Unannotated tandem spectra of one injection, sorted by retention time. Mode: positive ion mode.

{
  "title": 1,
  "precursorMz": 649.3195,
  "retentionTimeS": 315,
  "productMz": [109.1012, 119.0864, 125.0986, 133.0875, 171.1417, 199.1311, 209.0470, 211.0922, 215.1309, 227.1329, 235.0919, 291.1927, 375.1848, 377.2702, 405.1970, 423.1964, 424.2794, 461.2112, 461.2485, 462.2153, 478.2760, 611.2957, 646.4125, 646.4776, 646.8459, 647.3530, 647.4189, 649.3245],
  "rel": [6, 5, 6, 4, 5, 8, 5, 5, 9, 4, 5, 6, 4, 4, 5, 6, 5, 8, 4, 5, 5, 5, 10, 5, 7, 23, 14, 100]
}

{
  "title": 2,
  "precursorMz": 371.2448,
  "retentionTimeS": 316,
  "productMz": [97.0992, 125.0948, 126.1000, 127.1139, 130.0970, 153.0889, 155.1053, 167.1440, 171.1043, 172.1233, 185.0514, 189.1105, 197.1312, 235.1167, 260.1177, 277.2135, 295.2643, 301.1979, 310.1773, 310.2334, 327.1801, 340.1840, 349.9937, 351.1476, 351.2551, 369.2609, 369.3162, 371.2464],
  "rel": [13, 8, 6, 17, 6, 14, 11, 6, 11, 6, 6, 9, 6, 6, 7, 8, 7, 10, 6, 7, 6, 7, 8, 7, 11, 24, 6, 100]
}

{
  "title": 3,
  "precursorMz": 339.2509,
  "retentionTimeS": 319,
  "productMz": [123.0855, 135.0554, 138.1378, 156.0895, 163.1081, 195.0782, 195.1080, 203.0689, 205.1300, 219.0999, 223.1012, 225.0224, 245.0757, 247.0670, 247.1447, 251.2121, 270.1385, 276.1646, 291.1777, 303.1649, 303.2095, 321.2093, 322.1862, 322.2540, 323.2547, 337.1110, 337.2215, 339.2539],
  "rel": [6, 4, 4, 4, 4, 4, 4, 4, 5, 6, 6, 5, 5, 6, 4, 4, 4, 4, 4, 6, 6, 4, 4, 7, 5, 9, 14, 100]
}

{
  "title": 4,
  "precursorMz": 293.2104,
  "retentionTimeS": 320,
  "productMz": [97.0405, 97.0666, 98.9740, 99.0854, 120.9967, 123.0820, 135.0842, 137.0845, 139.0684, 145.1022, 148.0869, 149.0087, 149.0759, 152.1213, 169.0994, 171.1265, 179.0911, 210.1539, 211.0885, 248.1346, 259.1202, 275.1951, 277.1739, 277.2156, 281.0534, 281.1054, 291.7095, 293.2094],
  "rel": [5, 4, 5, 5, 5, 4, 4, 4, 4, 4, 4, 4, 5, 5, 6, 5, 4, 6, 5, 4, 4, 14, 7, 9, 5, 4, 4, 100]
}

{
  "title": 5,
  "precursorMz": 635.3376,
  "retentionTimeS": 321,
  "productMz": [145.1015, 149.0990, 177.1123, 209.1250, 227.1296, 228.1287, 237.0657, 239.1677, 249.1089, 259.0833, 275.2035, 317.2105, 319.2250, 321.2564, 323.2567, 325.2733, 365.2134, 365.2586, 447.2317, 451.2364, 491.2617, 615.3203, 616.3325, 632.3610, 632.8633, 633.2836, 633.3674, 635.3398],
  "rel": [5, 4, 6, 7, 4, 4, 7, 6, 7, 4, 7, 7, 6, 5, 6, 8, 6, 5, 7, 5, 5, 4, 4, 18, 9, 7, 27, 100]
}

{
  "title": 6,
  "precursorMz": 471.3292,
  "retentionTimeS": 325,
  "productMz": [98.9723, 121.1035, 123.1286, 133.0983, 157.1273, 167.1022, 181.1022, 181.1221, 185.1008, 267.1563, 284.1406, 285.1802, 317.2172, 324.2228, 340.2935, 341.1458, 355.2125, 369.1342, 383.2342, 395.1866, 435.3200, 464.2873, 468.2572, 468.3126, 468.7605, 469.2603, 469.3116, 471.3312],
  "rel": [4, 4, 4, 5, 5, 6, 4, 4, 5, 4, 4, 4, 6, 4, 5, 4, 5, 5, 4, 4, 11, 4, 5, 5, 4, 7, 22, 100]
}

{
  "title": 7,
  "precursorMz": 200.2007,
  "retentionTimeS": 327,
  "productMz": [84.9584, 88.0732, 116.1069, 127.1104, 145.0775, 154.1248, 155.9794, 176.0924, 181.0844, 200.1991],
  "rel": [6, 14, 9, 6, 11, 8, 6, 7, 5, 100]
}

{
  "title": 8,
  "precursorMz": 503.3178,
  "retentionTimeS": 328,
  "productMz": [83.0861, 93.0683, 125.0932, 127.1078, 133.0315, 133.0831, 155.1058, 160.1205, 183.0734, 187.1408, 197.0715, 207.1366, 213.1180, 229.0781, 239.1597, 273.1346, 277.2140, 281.0487, 330.1682, 347.1825, 377.1555, 488.2727, 492.7705, 500.2588, 500.3354, 501.2968, 501.3279, 503.3180],
  "rel": [5, 4, 9, 5, 4, 5, 7, 5, 6, 5, 6, 4, 6, 5, 6, 4, 4, 5, 5, 4, 5, 5, 5, 4, 5, 11, 16, 100]
}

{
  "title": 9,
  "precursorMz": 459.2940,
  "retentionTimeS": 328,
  "productMz": [83.0843, 89.0578, 125.0970, 139.1129, 146.0973, 148.0794, 170.0997, 177.1590, 199.1121, 199.1309, 203.1751, 210.0394, 218.0891, 231.1436, 239.0905, 276.1136, 279.2403, 286.1601, 294.1076, 331.1836, 374.2029, 399.2861, 407.2828, 436.7301, 439.2666, 443.2924, 457.2837, 459.2914],
  "rel": [10, 11, 10, 9, 10, 10, 8, 9, 11, 10, 13, 8, 8, 14, 9, 8, 10, 12, 8, 8, 10, 9, 8, 9, 16, 8, 17, 100]
}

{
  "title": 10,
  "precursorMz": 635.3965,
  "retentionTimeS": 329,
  "productMz": [99.0787, 121.1036, 123.0822, 153.0916, 167.1033, 215.1319, 223.1320, 227.1293, 277.1477, 291.1981, 292.1754, 295.2259, 315.2155, 323.1779, 333.1684, 371.2354, 415.2350, 444.2711, 451.3273, 497.8136, 519.3208, 631.8664, 632.3636, 632.4690, 632.8666, 633.3829, 633.8799, 635.3944],
  "rel": [6, 6, 7, 7, 6, 11, 7, 14, 8, 6, 6, 8, 6, 9, 7, 12, 7, 10, 8, 7, 6, 9, 10, 8, 14, 45, 10, 100]
}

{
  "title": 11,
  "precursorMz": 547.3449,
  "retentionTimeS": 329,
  "productMz": [125.0990, 149.1376, 171.0994, 193.1638, 201.1574, 203.1277, 227.1255, 263.0861, 277.2189, 291.1975, 327.1906, 339.2561, 351.2270, 371.2518, 375.2110, 404.2007, 427.2476, 467.3198, 500.2935, 527.3021, 527.3447, 529.3474, 538.3427, 544.3031, 544.3727, 544.7992, 545.3283, 547.3495],
  "rel": [10, 11, 7, 7, 7, 7, 8, 8, 8, 7, 8, 8, 10, 8, 7, 7, 7, 17, 7, 7, 10, 10, 9, 19, 7, 17, 42, 100]
}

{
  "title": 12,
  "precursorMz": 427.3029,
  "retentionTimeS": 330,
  "productMz": [81.0713, 95.0857, 97.0700, 135.0684, 159.1148, 160.0571, 165.1311, 173.0973, 187.1097, 193.1626, 194.1267, 195.1081, 207.1056, 209.1132, 231.1083, 240.0951, 245.1363, 247.1869, 269.0772, 277.1719, 295.2373, 367.2103, 406.1892, 407.3085, 425.2484, 425.2888, 425.3736, 427.3034],
  "rel": [8, 12, 7, 7, 7, 7, 7, 7, 7, 8, 9, 6, 7, 8, 9, 8, 7, 8, 7, 6, 9, 11, 7, 7, 12, 18, 7, 100]
}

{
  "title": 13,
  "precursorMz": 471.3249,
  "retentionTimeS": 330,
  "productMz": [93.0688, 111.0591, 151.0714, 163.1556, 191.0865, 197.0966, 221.1105, 227.1272, 229.1693, 232.1267, 239.1845, 250.1402, 251.1499, 254.1251, 265.1380, 281.1913, 291.1321, 313.1499, 314.0208, 323.2625, 344.1837, 369.1349, 375.1745, 468.3020, 468.3426, 469.2551, 469.3144, 471.3294],
  "rel": [2, 1, 2, 2, 2, 2, 2, 2, 2, 2, 2, 1, 2, 2, 2, 2, 3, 2, 2, 2, 2, 2, 2, 4, 2, 7, 14, 100]
}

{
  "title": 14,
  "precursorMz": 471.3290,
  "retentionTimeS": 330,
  "productMz": [107.0877, 127.1168, 169.1201, 199.1338, 215.1368, 227.1331, 236.0710, 241.1344, 253.1508, 315.2317, 319.2269, 321.2207, 351.2979, 371.1846, 378.9243, 381.2721, 392.6822, 402.2297, 412.8101, 435.3401, 440.2113, 453.2430, 453.2976, 455.3137, 468.3083, 469.2670, 469.3166, 471.3275],
  "rel": [1, 1, 2, 2, 2, 2, 1, 1, 1, 1, 1, 2, 1, 1, 1, 1, 1, 1, 1, 1, 1, 3, 1, 1, 2, 2, 9, 100]
}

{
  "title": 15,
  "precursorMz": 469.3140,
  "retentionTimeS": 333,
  "productMz": [95.0807, 113.0549, 133.0850, 157.1048, 166.0928, 167.1057, 177.0990, 228.2109, 251.1414, 251.2012, 263.2327, 277.2183, 279.2403, 289.1956, 297.2535, 297.2860, 327.1728, 332.2021, 344.0918, 383.2738, 408.2868, 440.1932, 451.3157, 452.3273, 466.2795, 467.2222, 467.2937, 469.3128],
  "rel": [7, 7, 7, 13, 7, 7, 7, 7, 12, 9, 9, 8, 7, 7, 8, 7, 7, 7, 7, 10, 7, 7, 9, 9, 22, 7, 44, 100]
}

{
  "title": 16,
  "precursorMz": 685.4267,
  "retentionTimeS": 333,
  "productMz": [155.1485, 177.1069, 183.0912, 184.0752, 187.1059, 211.1337, 215.1293, 227.1227, 247.2195, 259.1411, 291.2076, 309.1937, 325.2716, 369.1833, 369.2417, 389.6770, 413.2346, 427.2727, 481.2719, 501.2874, 681.3920, 682.3457, 682.4014, 682.8732, 683.3267, 683.3928, 683.9092, 685.4222],
  "rel": [6, 10, 7, 8, 6, 10, 15, 8, 8, 8, 6, 7, 7, 7, 9, 8, 9, 7, 9, 6, 6, 12, 12, 8, 16, 40, 6, 100]
}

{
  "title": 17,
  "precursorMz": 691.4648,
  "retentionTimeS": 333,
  "productMz": [133.0823, 153.0949, 184.0707, 189.1550, 201.1086, 227.1253, 227.1504, 233.1605, 255.1154, 265.1390, 304.2018, 305.1767, 331.1755, 333.2120, 365.1986, 379.2268, 465.3047, 467.3056, 533.2944, 565.2871, 671.4291, 688.3786, 688.4184, 688.4640, 689.4062, 689.4500, 689.9235, 691.4567],
  "rel": [16, 12, 14, 10, 9, 11, 10, 9, 12, 9, 9, 10, 12, 12, 9, 13, 14, 9, 17, 10, 10, 23, 19, 10, 58, 35, 12, 100]
}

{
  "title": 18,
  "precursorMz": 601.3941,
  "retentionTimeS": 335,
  "productMz": [125.0992, 133.0882, 155.1038, 189.1114, 195.1356, 215.1269, 227.1315, 259.2189, 270.2067, 275.1945, 281.2461, 305.2423, 331.1892, 334.2074, 367.1867, 395.2523, 411.2563, 413.2578, 415.2287, 437.2330, 573.2607, 586.3589, 592.3317, 594.3385, 598.3541, 598.4213, 599.3613, 601.3890],
  "rel": [7, 9, 6, 9, 12, 9, 16, 6, 7, 9, 7, 6, 22, 7, 8, 7, 7, 9, 7, 11, 7, 7, 9, 9, 45, 9, 35, 100]
}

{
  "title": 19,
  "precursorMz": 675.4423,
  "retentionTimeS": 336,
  "productMz": [131.0876, 147.1134, 184.0766, 187.1151, 265.1606, 279.2389, 321.2362, 327.1867, 331.2853, 429.2734, 453.3316, 483.3074, 488.2529, 491.3218, 515.3063, 637.4143, 638.4228, 639.4285, 641.4288, 655.3729, 655.4189, 656.4219, 657.4007, 658.4372, 663.4274, 671.9229, 672.3896, 673.3752],
  "rel": [20, 20, 27, 24, 23, 23, 22, 23, 21, 24, 25, 28, 23, 23, 32, 29, 23, 58, 25, 22, 25, 22, 37, 34, 23, 44, 55, 100]
}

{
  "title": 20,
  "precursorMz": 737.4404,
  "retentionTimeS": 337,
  "productMz": [89.0613, 139.0765, 155.1037, 200.1288, 211.0869, 217.1107, 225.1529, 227.1326, 227.1961, 235.1620, 245.0679, 246.0458, 323.2565, 407.2036, 467.2148, 539.2701, 563.3106, 607.3159, 664.8978, 679.3526, 720.4081, 721.1647, 734.4260, 734.9345, 735.3444, 735.4353, 735.4829, 737.4385],
  "rel": [24, 21, 18, 12, 20, 12, 12, 18, 16, 13, 14, 12, 14, 14, 19, 18, 17, 15, 13, 12, 13, 13, 46, 22, 12, 84, 56, 100]
}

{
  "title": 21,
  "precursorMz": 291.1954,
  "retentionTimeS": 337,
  "productMz": [102.0160, 105.0306, 109.0634, 125.0222, 125.0936, 131.0509, 132.0783, 137.0346, 137.0599, 137.0826, 139.1157, 147.0781, 153.1262, 163.1129, 171.1164, 172.0858, 177.1068, 177.1250, 193.1308, 209.2005, 225.0379, 233.1267, 246.1818, 249.1574, 263.2065, 264.2036, 273.1479, 291.1923],
  "rel": [7, 6, 8, 5, 7, 6, 7, 7, 6, 6, 8, 7, 8, 9, 5, 6, 7, 5, 8, 6, 5, 10, 9, 6, 7, 6, 5, 100]
}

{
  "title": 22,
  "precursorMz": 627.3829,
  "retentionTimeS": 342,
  "productMz": [89.0613, 109.0998, 111.0453, 127.1515, 133.0828, 166.1325, 171.0998, 215.1185, 221.1364, 227.1251, 277.2120, 283.1723, 307.2608, 308.2675, 581.3204, 607.3822, 607.8879, 609.3659, 609.4013, 618.3560, 619.3428, 624.0320, 624.3640, 624.8730, 625.0411, 625.3688, 625.8712, 627.3819],
  "rel": [4, 5, 5, 4, 6, 4, 7, 7, 8, 5, 4, 4, 24, 8, 4, 11, 5, 4, 5, 6, 4, 40, 14, 14, 13, 27, 17, 100]
}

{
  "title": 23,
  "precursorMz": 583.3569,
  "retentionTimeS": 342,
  "productMz": [89.0616, 109.1014, 113.0587, 133.0835, 137.1006, 171.0955, 177.1118, 185.1400, 227.1260, 233.0690, 237.1868, 253.1461, 257.1371, 287.1387, 307.2609, 308.2691, 352.1712, 360.2404, 361.2250, 437.2401, 493.2693, 563.3558, 580.3506, 580.8577, 581.3365, 581.4420, 581.8387, 583.3542],
  "rel": [13, 8, 6, 15, 8, 8, 8, 8, 6, 6, 6, 6, 7, 8, 42, 7, 9, 6, 7, 9, 6, 7, 43, 10, 29, 6, 15, 100]
}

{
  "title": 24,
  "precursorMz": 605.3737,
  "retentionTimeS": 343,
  "productMz": [81.0702, 99.0840, 133.0869, 163.1089, 171.1033, 177.0867, 177.1122, 199.1292, 207.0737, 291.1884, 293.2171, 307.2641, 308.2728, 323.2623, 353.1846, 359.2254, 383.1953, 399.2447, 429.3480, 467.2735, 467.9747, 572.3254, 585.3649, 602.3563, 602.8598, 603.3574, 603.8549, 605.3690],
  "rel": [6, 7, 15, 7, 6, 7, 6, 5, 5, 5, 5, 22, 13, 7, 5, 5, 5, 5, 5, 5, 5, 7, 5, 14, 18, 46, 20, 100]
}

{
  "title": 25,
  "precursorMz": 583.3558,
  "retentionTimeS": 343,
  "productMz": [133.0855, 149.1308, 159.1013, 177.1018, 201.1427, 211.1543, 215.1493, 263.2337, 281.2440, 282.2537, 307.2607, 308.2682, 321.2434, 323.2630, 427.2553, 439.2636, 495.2982, 535.0449, 563.3611, 567.3092, 567.3511, 572.8569, 580.3524, 580.8445, 580.8883, 581.3475, 581.8319, 583.3540],
  "rel": [10, 8, 5, 6, 6, 6, 7, 5, 7, 5, 29, 10, 6, 5, 6, 5, 5, 6, 6, 5, 5, 6, 27, 20, 6, 40, 10, 100]
}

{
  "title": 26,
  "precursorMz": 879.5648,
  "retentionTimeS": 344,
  "productMz": [89.0601, 133.0856, 215.1269, 227.1246, 227.1994, 277.1384, 293.2174, 305.0642, 307.2617, 392.2110, 410.1960, 487.3022, 508.2874, 585.3781, 659.1640, 845.1841, 859.0317, 875.4245, 875.5361, 876.0026, 876.4484, 876.5301, 877.0126, 877.4240, 877.4529, 877.5270, 877.9884, 879.5617],
  "rel": [6, 4, 7, 5, 4, 5, 5, 4, 7, 4, 4, 3, 3, 4, 4, 3, 4, 5, 4, 5, 4, 10, 5, 7, 9, 13, 3, 100]
}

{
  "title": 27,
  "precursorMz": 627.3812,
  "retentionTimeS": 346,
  "productMz": [89.0605, 123.1150, 125.0911, 133.0869, 134.0906, 171.1080, 227.1408, 246.2339, 263.2381, 307.2623, 308.2658, 385.2492, 437.2540, 443.2396, 447.3469, 554.3434, 607.3875, 607.8789, 615.3723, 615.8677, 624.0303, 624.3773, 624.8767, 624.9466, 625.0373, 625.3712, 625.8732, 627.3830],
  "rel": [6, 4, 5, 8, 5, 5, 4, 4, 8, 35, 14, 5, 4, 5, 4, 6, 13, 5, 6, 7, 32, 15, 14, 5, 13, 18, 10, 100]
}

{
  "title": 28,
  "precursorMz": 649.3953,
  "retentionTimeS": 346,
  "productMz": [81.0714, 99.0431, 109.1037, 121.1000, 133.0868, 137.1348, 149.1319, 163.1098, 199.1290, 215.1288, 261.1355, 307.2601, 308.2694, 379.2518, 383.2965, 624.8791, 629.3945, 629.8997, 637.3854, 646.4045, 646.8796, 646.9194, 647.3404, 647.3784, 647.4374, 647.5012, 647.8881, 649.3943],
  "rel": [7, 5, 4, 4, 7, 4, 4, 5, 4, 5, 4, 15, 8, 4, 5, 5, 11, 7, 6, 15, 8, 7, 19, 21, 26, 5, 9, 100]
}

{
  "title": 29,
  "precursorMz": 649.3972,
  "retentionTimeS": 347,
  "productMz": [81.0688, 131.0717, 133.0840, 135.1190, 171.1315, 177.1142, 249.1064, 269.1591, 307.2628, 308.2778, 309.2770, 312.1925, 381.2700, 437.2335, 537.2966, 581.3143, 629.8977, 638.3920, 638.5245, 645.4186, 646.4026, 646.8956, 646.9266, 647.3784, 647.7453, 647.8320, 647.8838, 649.3954],
  "rel": [4, 5, 16, 5, 5, 11, 4, 5, 26, 4, 5, 4, 4, 5, 5, 4, 12, 9, 4, 7, 29, 9, 14, 24, 5, 5, 8, 100]
}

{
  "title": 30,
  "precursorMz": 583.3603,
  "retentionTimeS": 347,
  "productMz": [89.0614, 121.1025, 135.1182, 161.1282, 163.1507, 177.1140, 189.0909, 211.9334, 227.1227, 307.2608, 308.2732, 309.1997, 322.2493, 335.1967, 337.2327, 339.2578, 429.3028, 449.2313, 537.2849, 558.0259, 563.8583, 571.3349, 580.3470, 580.8526, 581.2265, 581.3516, 581.8519, 583.3550],
  "rel": [6, 6, 4, 5, 4, 4, 3, 3, 5, 21, 9, 3, 4, 5, 4, 5, 3, 4, 6, 4, 6, 4, 24, 15, 4, 18, 10, 100]
}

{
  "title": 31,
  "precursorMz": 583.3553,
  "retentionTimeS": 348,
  "productMz": [95.0873, 133.0892, 149.1352, 151.1474, 177.1103, 209.1523, 218.1010, 225.1887, 249.1831, 277.1038, 295.2043, 307.2593, 308.2530, 325.2801, 361.1853, 378.2354, 387.1955, 415.1720, 563.3642, 563.8658, 571.8342, 580.3535, 580.8463, 581.2993, 581.3456, 581.4260, 581.8426, 583.3565],
  "rel": [5, 8, 4, 4, 7, 4, 4, 3, 6, 5, 3, 22, 5, 4, 4, 3, 3, 3, 7, 5, 5, 27, 11, 6, 22, 4, 10, 100]
}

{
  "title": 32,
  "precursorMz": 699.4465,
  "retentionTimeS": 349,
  "productMz": [89.0602, 121.1020, 189.1079, 217.0787, 227.1260, 233.1806, 303.1992, 307.2690, 319.1948, 322.2489, 325.2706, 363.1682, 387.2005, 396.3708, 415.2408, 481.2479, 497.3588, 525.2806, 569.3170, 605.4204, 681.4252, 683.3788, 685.3983, 696.4036, 696.9165, 697.4284, 697.9044, 699.4388],
  "rel": [6, 4, 6, 5, 7, 4, 5, 8, 4, 5, 5, 7, 4, 5, 5, 4, 5, 5, 5, 5, 5, 6, 5, 20, 5, 24, 18, 100]
}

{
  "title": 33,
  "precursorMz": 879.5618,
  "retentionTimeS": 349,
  "productMz": [89.0609, 125.0953, 133.0856, 202.0317, 205.2123, 215.1294, 227.1285, 245.1431, 267.0641, 269.1315, 277.2090, 307.2584, 353.1947, 371.1622, 418.2708, 483.2187, 553.3068, 581.3042, 615.2895, 716.1273, 759.4954, 875.5297, 875.9893, 876.5383, 876.6068, 877.4705, 877.5402, 879.5648],
  "rel": [6, 2, 2, 2, 2, 2, 2, 2, 2, 2, 2, 6, 2, 2, 2, 3, 3, 3, 2, 2, 2, 5, 2, 5, 3, 4, 11, 100]
}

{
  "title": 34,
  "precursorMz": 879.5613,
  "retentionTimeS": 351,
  "productMz": [89.0574, 211.0722, 215.1195, 224.1313, 307.2660, 345.1781, 386.2510, 477.2852, 523.3088, 537.3428, 609.3069, 610.7983, 632.3288, 662.2993, 700.2753, 735.4851, 750.4177, 757.4301, 869.0562, 875.4525, 875.5046, 875.5613, 875.9562, 876.0265, 876.5311, 876.8451, 877.5474, 879.5651],
  "rel": [3, 2, 2, 3, 3, 2, 3, 2, 3, 2, 2, 2, 2, 2, 2, 2, 2, 3, 2, 3, 3, 4, 3, 2, 9, 3, 18, 100]
}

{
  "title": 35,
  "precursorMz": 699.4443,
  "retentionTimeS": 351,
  "productMz": [89.0581, 125.0895, 145.0903, 161.1033, 171.0987, 183.0944, 215.1248, 217.1493, 227.1300, 259.1550, 323.1765, 323.2635, 340.2270, 356.1805, 433.2285, 435.3228, 437.2013, 492.9604, 506.3310, 605.4346, 663.3909, 666.3992, 684.3935, 687.4076, 696.3949, 697.4298, 697.8964, 699.4491],
  "rel": [8, 8, 7, 7, 10, 8, 7, 10, 11, 7, 7, 9, 8, 6, 9, 9, 6, 6, 6, 12, 8, 10, 8, 7, 31, 36, 15, 100]
}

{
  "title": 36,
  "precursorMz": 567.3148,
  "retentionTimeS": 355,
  "productMz": [89.0611, 101.0571, 111.0775, 125.0964, 161.0973, 209.0747, 227.1316, 228.2003, 232.1168, 280.2425, 307.2037, 307.2618, 323.2566, 359.1835, 379.2129, 380.2169, 384.3124, 391.2037, 437.2156, 439.2214, 547.3615, 548.3597, 564.3013, 564.3483, 565.0002, 565.3013, 565.3760, 567.3133],
  "rel": [5, 3, 4, 3, 3, 3, 8, 4, 4, 3, 3, 4, 4, 3, 8, 5, 3, 5, 5, 3, 3, 4, 5, 6, 3, 40, 10, 100]
}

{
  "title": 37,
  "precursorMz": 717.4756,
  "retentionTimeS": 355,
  "productMz": [89.0613, 125.0958, 133.0698, 133.0867, 177.1111, 199.1327, 215.1256, 227.1286, 293.2170, 307.2625, 308.2623, 309.2650, 323.2561, 326.2840, 337.2359, 351.1794, 391.2512, 404.2180, 421.2368, 697.4580, 713.9109, 714.3633, 714.4223, 714.9243, 715.3322, 715.4286, 715.9161, 717.4756],
  "rel": [4, 3, 3, 4, 3, 4, 3, 3, 2, 7, 3, 3, 3, 3, 3, 2, 3, 3, 11, 3, 3, 3, 24, 34, 4, 25, 7, 100]
}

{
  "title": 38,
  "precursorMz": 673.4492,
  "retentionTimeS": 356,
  "productMz": [89.0607, 123.0754, 123.1185, 144.0782, 149.0927, 163.1101, 169.1214, 195.1225, 199.1353, 215.1243, 225.1283, 259.1562, 277.2172, 307.2112, 307.2663, 323.2594, 324.2711, 337.2355, 351.1889, 382.2062, 405.2809, 485.3314, 670.4010, 670.7162, 670.9046, 671.4076, 671.8701, 673.4506],
  "rel": [5, 3, 2, 3, 2, 2, 2, 3, 4, 3, 2, 2, 2, 2, 7, 3, 2, 3, 2, 3, 3, 2, 25, 2, 21, 22, 2, 100]
}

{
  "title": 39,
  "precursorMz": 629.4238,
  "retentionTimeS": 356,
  "productMz": [89.0606, 144.0658, 155.1051, 167.1065, 177.1133, 191.1014, 201.1313, 215.1319, 219.1178, 233.0670, 280.2289, 291.1911, 302.1859, 307.2614, 319.2265, 323.2561, 335.2177, 361.2307, 467.3152, 497.8120, 573.3326, 601.3585, 611.3988, 626.3752, 626.8814, 627.3765, 627.8721, 629.4226],
  "rel": [3, 1, 2, 2, 4, 2, 2, 2, 2, 1, 2, 1, 2, 4, 2, 8, 4, 2, 2, 2, 2, 2, 2, 40, 25, 20, 2, 100]
}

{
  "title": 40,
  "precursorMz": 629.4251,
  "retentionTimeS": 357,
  "productMz": [89.0594, 109.0999, 133.0851, 157.0831, 170.1020, 177.1165, 187.1075, 215.1299, 223.1553, 307.2545, 317.2117, 323.2528, 324.2639, 333.2041, 335.2176, 336.2241, 425.2543, 451.3550, 610.3465, 611.3826, 625.8800, 626.3772, 626.8808, 627.2708, 627.3359, 627.3785, 627.8867, 629.4238],
  "rel": [5, 2, 4, 2, 2, 2, 2, 2, 2, 3, 2, 3, 4, 2, 2, 2, 2, 2, 2, 2, 2, 39, 23, 2, 4, 16, 3, 100]
}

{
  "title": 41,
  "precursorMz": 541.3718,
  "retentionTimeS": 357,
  "productMz": [89.0605, 109.1027, 125.0938, 127.1085, 153.0972, 157.0787, 195.1759, 213.1140, 227.1293, 251.2368, 279.2271, 291.1960, 307.2569, 323.2570, 324.2669, 371.2380, 383.1986, 401.2066, 509.2260, 521.3097, 523.3580, 525.3168, 527.3220, 538.3266, 538.8168, 539.3182, 539.8239, 541.3740],
  "rel": [3, 1, 1, 2, 2, 1, 1, 4, 2, 2, 3, 2, 1, 3, 1, 3, 2, 2, 1, 2, 2, 2, 4, 11, 11, 23, 3, 100]
}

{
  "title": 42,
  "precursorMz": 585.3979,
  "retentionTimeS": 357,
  "productMz": [89.0606, 113.0647, 135.0772, 177.1151, 205.1539, 221.1368, 245.0961, 267.1695, 279.2312, 307.2654, 323.2538, 355.1499, 365.2313, 409.3141, 416.2529, 453.3473, 458.2421, 462.2454, 570.3840, 581.3416, 582.3460, 582.7152, 582.8469, 583.2581, 583.2794, 583.3743, 583.8527, 585.3964],
  "rel": [8, 2, 3, 2, 2, 2, 2, 2, 3, 5, 6, 2, 2, 2, 2, 2, 2, 2, 2, 2, 51, 2, 21, 2, 2, 27, 4, 100]
}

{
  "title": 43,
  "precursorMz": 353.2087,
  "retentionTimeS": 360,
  "productMz": [81.0729, 91.0469, 93.0723, 95.0866, 111.0796, 125.1377, 135.1158, 217.0945, 221.0847, 231.2100, 238.1255, 240.2417, 257.0500, 261.2137, 271.1443, 283.2693, 295.2255, 303.1057, 326.1442, 332.1958, 333.2770, 334.3073, 335.1592, 351.1495, 351.2160, 351.2884, 351.6896, 353.2093],
  "rel": [8, 6, 5, 9, 5, 10, 8, 10, 7, 5, 10, 7, 7, 7, 8, 10, 6, 9, 7, 11, 5, 6, 6, 6, 8, 6, 7, 100]
}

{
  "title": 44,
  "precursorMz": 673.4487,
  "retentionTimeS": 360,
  "productMz": [90.0635, 93.0687, 133.1022, 160.1201, 163.1101, 177.1182, 199.1310, 214.1737, 215.1289, 226.1720, 227.1998, 245.2302, 307.2666, 323.2618, 333.1901, 334.1829, 375.2133, 449.3162, 467.3169, 481.2629, 577.4294, 656.4075, 669.3926, 670.4043, 670.9041, 671.4256, 671.9119, 673.4493],
  "rel": [3, 3, 3, 2, 2, 2, 2, 2, 4, 2, 3, 2, 4, 2, 2, 2, 2, 3, 7, 2, 2, 2, 3, 16, 10, 7, 2, 100]
}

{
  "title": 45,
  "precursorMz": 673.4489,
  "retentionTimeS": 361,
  "productMz": [89.0607, 121.1037, 123.1144, 133.0857, 177.1248, 185.1274, 199.1357, 233.0701, 235.0980, 236.1733, 279.1778, 279.2407, 307.2153, 307.2599, 365.2039, 439.3246, 447.2931, 467.3176, 485.3228, 486.3303, 662.7314, 669.4110, 670.3976, 670.4931, 670.9053, 671.4263, 671.9209, 673.4497],
  "rel": [2, 1, 1, 3, 2, 2, 2, 1, 1, 1, 1, 1, 2, 4, 1, 1, 1, 3, 2, 2, 1, 2, 9, 2, 7, 10, 2, 100]
}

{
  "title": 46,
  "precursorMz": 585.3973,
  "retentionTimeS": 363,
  "productMz": [88.0457, 89.0581, 99.0452, 133.0889, 145.0928, 165.0923, 177.1163, 227.1365, 227.1979, 243.1406, 307.2696, 309.2782, 323.2379, 323.2569, 353.2298, 373.2701, 397.2690, 401.3109, 436.2737, 447.2609, 498.2504, 558.0189, 565.4157, 569.3830, 582.3527, 582.8511, 583.3540, 585.3974],
  "rel": [1, 3, 1, 2, 1, 2, 1, 2, 1, 1, 4, 2, 1, 1, 1, 1, 1, 1, 1, 1, 1, 3, 1, 1, 5, 4, 6, 100]
}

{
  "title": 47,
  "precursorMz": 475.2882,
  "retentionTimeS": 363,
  "productMz": [85.1040, 89.0582, 93.0696, 129.0615, 133.0841, 139.1130, 174.0712, 177.1210, 207.1752, 221.1393, 227.2000, 228.2005, 247.1717, 323.2621, 338.2034, 341.1425, 443.3513, 455.3345, 457.2839, 457.3747, 460.4973, 460.8062, 472.2776, 472.3445, 472.7862, 473.2847, 473.3436, 475.2885],
  "rel": [3, 3, 3, 3, 6, 4, 4, 3, 3, 3, 33, 6, 2, 3, 2, 3, 2, 2, 3, 4, 2, 2, 7, 7, 6, 12, 10, 100]
}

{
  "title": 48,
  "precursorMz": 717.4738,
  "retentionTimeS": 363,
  "productMz": [91.0647, 161.1519, 171.0983, 180.0710, 199.1348, 199.1931, 201.1171, 213.1503, 233.0738, 259.1450, 279.2439, 289.1753, 307.2636, 309.2637, 325.2630, 335.2226, 395.3037, 495.3424, 545.3523, 609.3679, 677.8645, 713.3860, 714.4330, 714.5280, 714.9388, 715.4286, 715.9338, 717.4763],
  "rel": [1, 1, 2, 1, 2, 1, 2, 2, 1, 1, 1, 1, 5, 1, 1, 2, 1, 1, 1, 1, 1, 2, 5, 1, 4, 6, 6, 100]
}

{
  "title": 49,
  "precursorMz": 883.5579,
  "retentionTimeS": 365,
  "productMz": [117.0918, 219.1511, 227.1284, 227.1945, 228.2037, 230.1248, 253.1447, 273.1155, 277.1122, 281.1826, 299.1999, 321.2413, 389.1978, 407.2873, 415.2252, 504.3418, 509.3129, 622.3937, 879.4763, 879.5800, 879.6508, 880.0239, 880.5129, 880.5688, 881.0602, 881.5632, 882.0262, 883.5537],
  "rel": [2, 2, 3, 5, 3, 2, 3, 2, 3, 2, 2, 2, 2, 2, 2, 2, 2, 2, 7, 8, 4, 4, 6, 9, 2, 8, 4, 100]
}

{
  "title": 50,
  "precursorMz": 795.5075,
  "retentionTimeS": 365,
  "productMz": [125.0961, 177.1136, 184.0737, 199.1338, 201.1216, 215.1283, 227.1981, 228.2024, 233.0808, 251.0888, 297.2435, 325.2741, 339.2545, 409.2947, 420.3217, 439.2851, 707.2360, 779.4431, 779.5051, 791.4953, 791.5570, 792.4747, 792.5154, 793.0045, 793.4519, 793.5218, 793.9625, 795.5063],
  "rel": [1, 3, 2, 1, 1, 1, 2, 2, 1, 1, 1, 1, 1, 3, 1, 1, 1, 1, 1, 5, 3, 4, 5, 2, 4, 5, 1, 100]
}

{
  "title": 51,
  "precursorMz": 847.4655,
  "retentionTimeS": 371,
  "productMz": [153.0925, 169.1166, 184.0700, 189.1116, 215.1266, 227.1298, 243.2283, 265.0846, 285.2752, 319.2129, 347.0915, 351.1810, 429.1722, 436.2593, 452.2125, 501.3104, 566.3309, 591.2189, 659.3399, 677.3727, 834.9793, 843.5005, 844.4587, 844.5026, 844.5683, 845.0063, 845.5104, 847.4688],
  "rel": [5, 3, 4, 4, 13, 4, 4, 3, 3, 4, 5, 3, 6, 4, 4, 5, 4, 10, 7, 5, 5, 8, 7, 10, 4, 9, 17, 100]
}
